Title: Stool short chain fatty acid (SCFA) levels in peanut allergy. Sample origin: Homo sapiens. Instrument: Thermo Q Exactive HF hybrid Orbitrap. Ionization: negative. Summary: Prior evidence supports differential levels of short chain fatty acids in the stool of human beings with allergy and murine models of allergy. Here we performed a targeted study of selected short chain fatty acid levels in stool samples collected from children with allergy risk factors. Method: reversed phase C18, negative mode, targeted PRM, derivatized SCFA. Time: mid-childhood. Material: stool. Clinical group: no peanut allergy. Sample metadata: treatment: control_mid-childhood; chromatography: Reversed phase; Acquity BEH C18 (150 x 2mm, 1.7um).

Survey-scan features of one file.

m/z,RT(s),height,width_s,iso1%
423.8435,542,5.5e3,11,-
215.0098,542,2.5e4,1,-
261.8927,542,7.6e3,32,-
207.9185,542,6.2e3,10,-
209.9211,542,5.9e3,11,-
207.9846,542,5.8e3,15,-
472.2212,543,5.6e3,2,-
401.8831,543,5.3e3,3,-
207.8365,543,1.8e4,58,-
333.1360,543,7.9e3,20,-
199.8992,543,7.9e3,9,-
242.8760,543,7.0e3,11,-
280.9386,543,5.6e3,8,-
221.9028,543,9.7e3,54,-
464.8792,543,8.8e3,58,-
318.9526,543,7.5e3,58,-
320.8913,544,1.4e4,57,-
363.8765,544,5.6e3,9,-
174.9144,544,2.2e4,8,-
180.9294,544,1.1e4,8,-
152.9247,544,6.4e3,58,-
207.8781,544,6.0e3,24,-
307.8910,544,1.5e4,59,-
456.1283,544,7.6e3,3,-
377.8445,544,7.5e3,57,-
333.8954,544,7.4e3,13,-
247.9627,544,5.6e3,9,-
344.9796,545,1.7e4,8,-
327.9744,545,1.4e4,60,-
366.9312,545,5.9e3,14,-
457.1123,545,1.7e4,3,-
283.9473,546,6.4e3,21,-
401.1223,546,3.0e4,4,18
470.1438,546,2.0e4,3,27
181.0167,546,8.0e3,3,-
199.0021,546,7.2e3,19,-
193.9318,546,6.8e3,58,-
271.9023,546,6.1e3,33,-
352.8727,546,5.1e3,6,-
291.1666,547,9.7e3,3,-
